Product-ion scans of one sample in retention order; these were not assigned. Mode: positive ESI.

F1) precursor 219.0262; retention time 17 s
{"m_z": [90.047, 135.097, 144.103, 153.936, 154.054, 156.071, 158.153, 159.048, 159.064, 160.006, 174.054, 200.065, 217.005],
 "rel": [12, 14, 100, 10, 11, 12, 8, 12, 12, 15, 10, 11, 7]}

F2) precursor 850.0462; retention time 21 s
{"m_z": [175.990, 214.955, 215.969, 222.927, 245.939, 254.975, 299.926, 303.970, 317.925, 339.938, 359.944, 368.997, 451.951, 523.954, 543.973, 563.961, 583.965, 655.953, 675.977, 676.970, 693.995, 695.983, 807.820, 808.001, 808.927, 809.010, 810.011, 850.047],
 "rel": [2, 2, 2, 2, 6, 2, 3, 2, 2, 4, 2, 2, 2, 2, 2, 4, 4, 3, 11, 2, 3, 4, 3, 100, 2, 19, 6, 28]}

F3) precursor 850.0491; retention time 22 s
{"m_z": [182.966, 183.955, 203.045, 241.961, 245.940, 246.919, 248.907, 264.078, 299.933, 319.933, 332.356, 339.908, 344.918, 347.986, 420.413, 523.961, 543.963, 560.394, 563.969, 635.967, 655.963, 675.985, 676.968, 693.985, 743.830, 808.000, 808.998, 850.053],
 "rel": [3, 2, 2, 2, 4, 4, 3, 2, 2, 2, 2, 2, 2, 2, 2, 3, 4, 2, 4, 3, 3, 6, 4, 4, 2, 100, 17, 46]}

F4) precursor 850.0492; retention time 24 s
{"m_z": [236.960, 245.939, 257.941, 319.937, 339.940, 432.930, 451.952, 476.463, 523.955, 543.970, 562.880, 563.964, 583.971, 588.663, 626.591, 655.972, 675.978, 678.834, 693.984, 695.984, 768.005, 807.848, 808.002, 808.925, 808.999, 810.003, 847.967, 850.047],
 "rel": [2, 3, 2, 3, 3, 2, 4, 2, 4, 3, 2, 3, 3, 2, 2, 4, 10, 2, 4, 3, 2, 2, 100, 3, 13, 4, 2, 27]}

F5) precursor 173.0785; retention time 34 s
{"m_z": [84.962, 102.969, 118.919, 125.985, 132.004, 143.082, 149.938, 150.012, 151.935, 154.957, 173.078],
 "rel": [14, 9, 4, 5, 15, 8, 13, 41, 8, 7, 100]}

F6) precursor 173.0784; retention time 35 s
{"m_z": [113.939, 120.974, 125.964, 125.988, 126.944, 126.972, 131.928, 132.005, 143.979, 144.996, 146.059, 150.017, 154.961, 162.172, 173.078],
 "rel": [13, 7, 9, 25, 10, 12, 14, 7, 8, 10, 8, 11, 12, 5, 100]}

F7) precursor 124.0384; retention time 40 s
{"m_z": [80.051, 84.959, 104.035, 122.039, 124.038],
 "rel": [14, 14, 12, 8, 100]}

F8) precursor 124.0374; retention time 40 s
{"m_z": [81.075, 101.115, 107.068, 113.035, 124.039],
 "rel": [5, 10, 8, 6, 100]}

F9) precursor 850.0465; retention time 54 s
{"m_z": [175.984, 204.831, 234.961, 245.931, 341.957, 357.947, 391.934, 411.938, 462.851, 543.952, 563.942, 564.995, 583.973, 657.001, 675.908, 675.969, 695.991, 732.216, 765.973, 807.875, 808.001, 808.533, 808.635, 808.903, 809.010, 810.008, 811.018, 850.046],
 "rel": [2, 2, 2, 6, 2, 3, 3, 2, 2, 4, 2, 3, 6, 4, 3, 12, 4, 3, 2, 3, 100, 2, 2, 3, 20, 3, 2, 32]}

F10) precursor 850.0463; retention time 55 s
{"m_z": [175.097, 179.982, 234.970, 265.020, 319.926, 328.976, 348.988, 354.838, 523.978, 543.979, 549.080, 559.879, 563.961, 564.966, 590.446, 592.027, 635.976, 661.898, 675.982, 676.053, 677.000, 706.747, 715.340, 807.897, 808.002, 809.007, 810.000, 850.054],
 "rel": [3, 2, 4, 2, 5, 3, 3, 3, 3, 3, 3, 3, 5, 3, 3, 2, 3, 2, 13, 3, 3, 2, 3, 7, 100, 24, 3, 33]}

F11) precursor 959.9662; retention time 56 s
{"m_z": [188.077, 250.912, 467.819, 509.481, 512.855, 545.965, 554.722, 565.959, 570.687, 574.803, 632.802, 638.851, 657.963, 664.564, 744.078, 758.518, 789.984, 802.156, 808.281, 808.748, 866.423, 872.714, 890.698, 908.971, 921.775, 922.000, 958.001, 959.967],
 "rel": [8, 5, 10, 6, 6, 8, 9, 10, 10, 7, 7, 5, 5, 7, 6, 5, 6, 7, 5, 8, 6, 6, 5, 5, 7, 40, 50, 100]}

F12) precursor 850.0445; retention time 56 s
{"m_z": [171.995, 185.952, 212.911, 218.978, 227.002, 234.947, 238.954, 244.927, 245.938, 264.934, 319.928, 337.957, 339.931, 361.943, 451.952, 463.896, 543.963, 563.961, 621.410, 655.981, 675.983, 693.995, 807.445, 808.001, 809.011, 809.999, 816.906, 850.039],
 "rel": [2, 2, 2, 2, 2, 2, 3, 2, 3, 2, 3, 3, 5, 2, 7, 2, 4, 5, 2, 4, 7, 4, 3, 100, 23, 5, 2, 45]}

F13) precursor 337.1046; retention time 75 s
{"m_z": [81.071, 95.085, 174.138, 221.874, 239.271, 256.886, 263.046, 277.100, 291.974, 295.700, 297.312, 308.902, 311.958, 314.857, 319.176, 327.190, 335.134, 337.103],
 "rel": [16, 7, 8, 8, 8, 7, 14, 14, 13, 18, 7, 11, 11, 8, 5, 14, 14, 100]}

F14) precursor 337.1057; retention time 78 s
{"m_z": [81.069, 123.111, 128.985, 137.062, 163.034, 187.051, 239.228, 256.957, 265.218, 268.913, 290.896, 301.297, 306.974, 314.916, 317.259, 330.172, 335.081, 335.187, 337.103],
 "rel": [11, 7, 8, 13, 13, 11, 12, 13, 9, 6, 10, 10, 14, 14, 14, 9, 10, 6, 100]}

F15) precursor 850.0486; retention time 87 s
{"m_z": [247.945, 257.948, 259.901, 264.989, 276.966, 299.928, 319.934, 359.953, 431.942, 431.970, 437.948, 472.949, 500.999, 543.962, 563.970, 583.967, 655.972, 675.994, 676.976, 694.021, 696.014, 807.694, 808.000, 808.650, 809.014, 809.990, 826.699, 850.042],
 "rel": [2, 2, 2, 2, 2, 2, 3, 4, 3, 2, 2, 2, 2, 3, 3, 4, 3, 4, 3, 4, 2, 2, 100, 2, 13, 6, 2, 32]}

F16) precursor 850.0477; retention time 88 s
{"m_z": [112.031, 177.984, 182.973, 232.916, 248.917, 256.965, 299.939, 308.961, 328.939, 330.911, 374.844, 431.940, 431.978, 482.015, 543.949, 563.961, 655.972, 656.004, 675.987, 676.976, 807.421, 807.780, 807.875, 808.000, 808.492, 809.007, 810.029, 850.049],
 "rel": [3, 3, 6, 3, 4, 4, 5, 4, 3, 4, 4, 8, 5, 4, 4, 5, 4, 3, 4, 5, 3, 4, 4, 100, 4, 32, 9, 46]}

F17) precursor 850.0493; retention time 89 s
{"m_z": [137.991, 175.993, 180.016, 210.908, 245.938, 248.942, 401.172, 411.927, 428.937, 432.957, 451.955, 460.985, 470.118, 494.155, 523.978, 543.954, 563.962, 655.970, 675.982, 677.002, 693.989, 702.408, 718.997, 800.058, 808.002, 808.998, 810.022, 850.053],
 "rel": [3, 2, 3, 2, 2, 3, 2, 2, 3, 4, 3, 3, 2, 3, 4, 7, 2, 3, 6, 3, 2, 2, 2, 2, 100, 18, 3, 30]}

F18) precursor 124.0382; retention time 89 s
{"m_z": [80.044, 84.959, 107.068, 108.956, 124.040],
 "rel": [7, 16, 5, 4, 100]}

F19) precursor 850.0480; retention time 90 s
{"m_z": [208.971, 245.940, 248.899, 269.941, 285.167, 302.919, 399.937, 451.953, 459.876, 580.887, 583.977, 611.956, 655.979, 656.986, 675.980, 676.041, 676.970, 686.969, 693.988, 783.430, 789.984, 807.690, 808.003, 809.003, 809.144, 810.004, 814.601, 850.050],
 "rel": [2, 6, 2, 2, 4, 3, 3, 4, 3, 3, 5, 2, 6, 2, 6, 2, 2, 3, 3, 2, 3, 3, 100, 12, 3, 5, 2, 30]}

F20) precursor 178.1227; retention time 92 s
{"m_z": [102.970, 119.051, 122.024, 132.047, 150.008, 151.092, 153.919, 156.025, 157.039, 160.049, 162.085, 166.985, 167.021, 172.049, 172.942, 178.121],
 "rel": [6, 23, 9, 7, 10, 4, 9, 10, 8, 7, 7, 6, 8, 10, 7, 100]}

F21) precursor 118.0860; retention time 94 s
{"m_z": [81.068, 118.087],
 "rel": [4, 100]}

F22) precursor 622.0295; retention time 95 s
{"m_z": [123.999, 206.971, 245.946, 269.933, 270.029, 274.931, 285.952, 286.142, 291.925, 305.067, 306.880, 318.855, 331.946, 345.967, 352.936, 364.957, 372.674, 373.966, 422.011, 455.992, 475.851, 475.998, 477.963, 506.501, 518.014, 540.016, 558.014, 622.028],
 "rel": [5, 6, 6, 5, 6, 6, 7, 6, 7, 5, 6, 5, 14, 5, 5, 5, 5, 6, 5, 10, 6, 8, 5, 5, 6, 11, 5, 100]}

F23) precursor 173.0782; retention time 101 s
{"m_z": [90.903, 107.939, 113.965, 122.018, 130.044, 132.007, 141.054, 145.068, 148.988, 149.021, 149.941, 149.978, 150.014, 154.987, 157.080, 162.045, 165.003, 173.078],
 "rel": [9, 9, 9, 22, 12, 9, 19, 10, 5, 13, 12, 14, 100, 6, 7, 9, 10, 96]}

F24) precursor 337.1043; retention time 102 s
{"m_z": [86.097, 145.094, 147.114, 151.081, 166.082, 173.063, 177.104, 178.996, 189.026, 192.065, 196.048, 205.017, 227.108, 228.167, 230.101, 242.043, 260.953, 293.055, 301.142, 306.002, 307.147, 318.142, 319.231, 321.114, 331.219, 335.111, 335.219, 337.104],
 "rel": [6, 8, 7, 10, 16, 11, 13, 7, 10, 11, 9, 9, 5, 9, 9, 9, 8, 7, 6, 7, 11, 6, 9, 8, 8, 10, 14, 100]}

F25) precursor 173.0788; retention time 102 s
{"m_z": [85.047, 94.074, 102.968, 118.999, 132.006, 150.016, 150.946, 154.935, 154.965, 155.104, 162.011, 173.078],
 "rel": [12, 12, 8, 11, 10, 44, 7, 7, 7, 5, 13, 100]}

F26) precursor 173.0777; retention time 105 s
{"m_z": [84.956, 86.100, 90.049, 92.903, 125.988, 128.108, 128.981, 132.001, 133.992, 138.092, 140.029, 149.882, 149.941, 149.974, 150.015, 155.008, 156.104, 162.004, 168.015, 169.016, 173.078],
 "rel": [16, 10, 9, 7, 6, 7, 6, 10, 7, 6, 8, 7, 12, 11, 54, 4, 23, 7, 13, 5, 100]}

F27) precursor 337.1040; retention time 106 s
{"m_z": [103.030, 105.032, 113.027, 116.050, 117.059, 122.026, 122.076, 131.044, 149.054, 162.056, 163.034, 163.058, 167.912, 180.062, 184.947, 224.040, 227.119, 245.098, 255.178, 275.159, 296.053, 302.246, 308.138, 313.140, 314.082, 320.258, 335.244, 337.104],
 "rel": [4, 4, 5, 4, 3, 4, 3, 6, 3, 100, 4, 19, 3, 4, 2, 4, 3, 3, 4, 2, 3, 6, 6, 4, 4, 5, 3, 19]}

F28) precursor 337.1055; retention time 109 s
{"m_z": [105.022, 131.034, 133.087, 140.149, 141.018, 142.998, 146.061, 148.193, 160.997, 162.053, 207.061, 213.123, 223.030, 237.058, 244.998, 272.040, 302.953, 303.034, 308.073, 319.264, 319.291, 320.189, 329.075, 333.216, 335.150, 337.102],
 "rel": [12, 10, 9, 10, 9, 15, 14, 9, 8, 33, 10, 13, 10, 7, 12, 13, 14, 9, 9, 7, 9, 6, 10, 6, 12, 100]}

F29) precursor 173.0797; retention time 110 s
{"m_z": [84.965, 98.987, 131.929, 148.977, 149.959, 150.014, 151.016, 160.064, 167.950, 173.079],
 "rel": [8, 9, 5, 7, 11, 46, 9, 3, 10, 100]}

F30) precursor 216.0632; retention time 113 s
{"m_z": [91.046, 134.995, 154.043, 157.048, 161.029, 173.092, 173.966, 177.013, 177.048, 183.017, 192.969, 192.987, 193.010, 197.004, 199.092, 213.977, 216.061],
 "rel": [6, 12, 12, 9, 8, 10, 6, 7, 8, 11, 11, 12, 7, 10, 10, 8, 100]}

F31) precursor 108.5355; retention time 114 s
{"m_z": [87.002, 91.042, 96.009, 98.015, 99.014, 105.013],
 "rel": [100, 22, 49, 32, 39, 36]}

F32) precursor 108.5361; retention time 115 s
{"m_z": [90.903, 90.947, 96.009, 105.015, 107.017],
 "rel": [45, 36, 95, 100, 36]}

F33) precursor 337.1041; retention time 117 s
{"m_z": [85.092, 132.930, 144.990, 147.104, 162.053, 190.020, 198.947, 201.025, 215.086, 231.066, 249.029, 250.267, 263.002, 272.024, 275.150, 292.057, 294.088, 295.948, 309.121, 315.856, 319.273, 321.028, 331.992, 335.013, 335.191, 335.218, 337.106],
 "rel": [5, 5, 6, 9, 5, 7, 7, 3, 7, 5, 5, 3, 6, 4, 5, 4, 9, 6, 5, 5, 5, 5, 12, 4, 4, 4, 100]}

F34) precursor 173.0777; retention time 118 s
{"m_z": [84.963, 86.096, 99.002, 122.023, 129.110, 131.067, 132.005, 132.101, 133.928, 137.959, 147.041, 148.964, 149.023, 149.066, 149.944, 149.980, 150.013, 150.049, 151.971, 154.034, 155.091, 156.068, 156.105, 161.029, 161.987, 168.024, 173.078],
 "rel": [7, 4, 6, 3, 5, 4, 25, 23, 7, 9, 3, 4, 3, 4, 6, 8, 61, 5, 7, 4, 5, 4, 9, 6, 8, 4, 100]}

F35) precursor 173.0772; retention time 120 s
{"m_z": [76.033, 81.067, 83.085, 116.983, 131.924, 132.003, 142.055, 149.942, 149.985, 150.011, 151.018, 153.960, 155.112, 155.975, 156.105, 165.979, 168.020, 173.079],
 "rel": [9, 7, 14, 7, 5, 8, 9, 16, 5, 32, 7, 9, 7, 9, 7, 8, 11, 100]}

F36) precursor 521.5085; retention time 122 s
{"m_z": [99.042, 177.054, 188.992, 196.098, 249.901, 311.186, 341.935, 344.069, 344.902, 373.903, 379.074, 386.991, 397.160, 418.953, 426.038, 437.258, 446.011, 448.910, 469.235, 488.031, 489.407, 498.498, 500.480, 505.288, 507.391, 507.499, 508.000, 514.925],
 "rel": [9, 16, 12, 9, 10, 12, 8, 8, 11, 10, 10, 13, 11, 11, 9, 12, 10, 8, 8, 10, 12, 18, 10, 8, 9, 100, 9, 11]}

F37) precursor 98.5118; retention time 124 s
{"m_z": [87.005, 95.012, 96.008],
 "rel": [69, 27, 100]}

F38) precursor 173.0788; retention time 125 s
{"m_z": [83.064, 97.067, 99.079, 104.010, 130.064, 130.963, 131.926, 132.004, 133.001, 149.941, 150.014, 152.021, 161.045, 162.012, 162.033, 162.064, 173.078],
 "rel": [13, 11, 6, 9, 7, 8, 9, 8, 8, 24, 45, 8, 13, 10, 11, 13, 100]}

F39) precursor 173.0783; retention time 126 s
{"m_z": [84.957, 102.970, 132.005, 132.047, 149.924, 149.943, 150.013, 150.034, 151.938, 156.101, 164.022, 167.940, 173.077],
 "rel": [4, 4, 4, 5, 4, 14, 29, 4, 3, 5, 4, 5, 100]}

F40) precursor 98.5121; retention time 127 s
{"m_z": [86.006, 87.006, 95.987, 96.011],
 "rel": [40, 82, 52, 100]}

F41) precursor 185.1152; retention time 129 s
{"m_z": [75.022, 93.036, 95.084, 116.975, 121.001, 127.093, 131.047, 131.977, 135.987, 143.965, 145.102, 157.985, 160.976, 162.010, 162.974, 163.112, 163.966, 173.026, 178.983, 181.122, 181.943, 185.116],
 "rel": [7, 5, 6, 6, 5, 5, 15, 4, 4, 4, 6, 4, 9, 11, 5, 22, 6, 5, 4, 8, 5, 100]}

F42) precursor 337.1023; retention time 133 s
{"m_z": [118.979, 131.000, 167.108, 174.991, 182.038, 199.019, 217.122, 225.092, 231.052, 236.050, 239.046, 252.971, 264.994, 275.128, 289.011, 291.050, 291.081, 312.903, 315.098, 319.287, 321.777, 331.221],
 "rel": [100, 86, 39, 42, 56, 78, 56, 61, 64, 61, 56, 64, 67, 44, 78, 64, 61, 69, 75, 72, 92, 67]}

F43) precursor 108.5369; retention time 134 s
{"m_z": [87.007, 96.007, 97.030, 97.512, 98.512],
 "rel": [25, 30, 12, 25, 100]}

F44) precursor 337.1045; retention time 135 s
{"m_z": [88.986, 134.917, 149.025, 159.969, 191.041, 192.963, 193.003, 219.021, 229.073, 256.981, 266.964, 272.005, 276.071, 276.954, 282.984, 283.966, 287.045, 290.099, 292.236, 297.031, 308.019, 312.059, 318.127, 328.896, 335.017, 335.125, 337.105],
 "rel": [11, 7, 12, 12, 8, 12, 15, 9, 7, 10, 14, 12, 6, 5, 13, 10, 13, 9, 12, 11, 15, 15, 8, 9, 6, 11, 100]}

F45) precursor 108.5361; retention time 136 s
{"m_z": [87.004, 99.949, 105.018],
 "rel": [100, 33, 42]}

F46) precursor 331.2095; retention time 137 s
{"m_z": [101.061, 116.070, 123.041, 149.059, 150.063, 200.004, 203.078, 213.039, 218.958, 237.106, 252.987, 255.058, 257.053, 265.080, 270.965, 273.092, 286.974, 288.117, 289.101, 290.881, 295.121, 297.153, 313.058, 313.971, 329.121, 329.142, 329.195, 331.211],
 "rel": [3, 2, 4, 23, 8, 3, 4, 2, 4, 3, 4, 3, 3, 4, 3, 3, 2, 4, 4, 3, 4, 3, 3, 4, 2, 3, 23, 100]}

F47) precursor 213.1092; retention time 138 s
{"m_z": [79.019, 97.065, 106.033, 111.081, 120.983, 125.988, 129.050, 133.083, 143.999, 148.005, 149.937, 150.899, 155.070, 162.003, 162.081, 167.953, 169.121, 170.947, 179.062, 189.019, 190.009, 190.970, 191.136, 195.132, 213.109],
 "rel": [6, 10, 6, 4, 5, 4, 4, 5, 14, 10, 11, 4, 6, 4, 7, 4, 4, 5, 9, 6, 9, 6, 10, 5, 100]}

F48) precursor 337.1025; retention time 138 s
{"m_z": [80.950, 167.945, 178.013, 220.013, 221.009, 223.133, 236.060, 237.973, 245.104, 247.011, 254.872, 255.023, 262.028, 263.042, 269.194, 274.924, 276.811, 288.058, 290.979, 291.032, 292.250, 297.152, 315.124, 318.937, 331.150, 333.147, 335.138, 335.221],
 "rel": [51, 49, 88, 26, 40, 26, 77, 53, 49, 51, 44, 63, 65, 60, 42, 44, 47, 100, 26, 40, 79, 49, 51, 40, 53, 47, 51, 74]}

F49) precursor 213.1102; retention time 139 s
{"m_z": [84.957, 115.078, 125.985, 129.933, 143.993, 147.106, 147.944, 149.939, 162.004, 163.812, 167.014, 169.122, 172.958, 185.038, 187.028, 191.016, 200.099, 206.937, 213.110],
 "rel": [5, 4, 12, 3, 12, 3, 2, 7, 4, 4, 3, 3, 5, 4, 2, 3, 3, 3, 100]}

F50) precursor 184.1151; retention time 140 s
{"m_z": [76.023, 77.002, 81.069, 95.017, 111.964, 113.965, 117.074, 121.031, 123.049, 131.971, 133.032, 139.987, 141.955, 156.039, 156.138, 157.145, 159.947, 159.971, 160.974, 161.101, 162.104, 163.055, 163.112, 174.041, 179.112, 180.109, 181.130, 184.115],
 "rel": [6, 13, 6, 11, 8, 21, 5, 5, 8, 9, 6, 6, 13, 6, 8, 6, 10, 75, 13, 76, 10, 10, 16, 7, 37, 6, 6, 100]}

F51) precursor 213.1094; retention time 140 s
{"m_z": [113.063, 125.985, 131.928, 143.996, 162.009, 167.106, 168.983, 171.016, 177.108, 181.000, 190.002, 192.095, 195.121, 206.988, 213.110],
 "rel": [10, 7, 9, 18, 6, 6, 10, 5, 7, 6, 5, 8, 6, 10, 100]}

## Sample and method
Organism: Mus musculus
Mass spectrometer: maXis
Material: fluid
Treatment: saline, no Streptococcus
Data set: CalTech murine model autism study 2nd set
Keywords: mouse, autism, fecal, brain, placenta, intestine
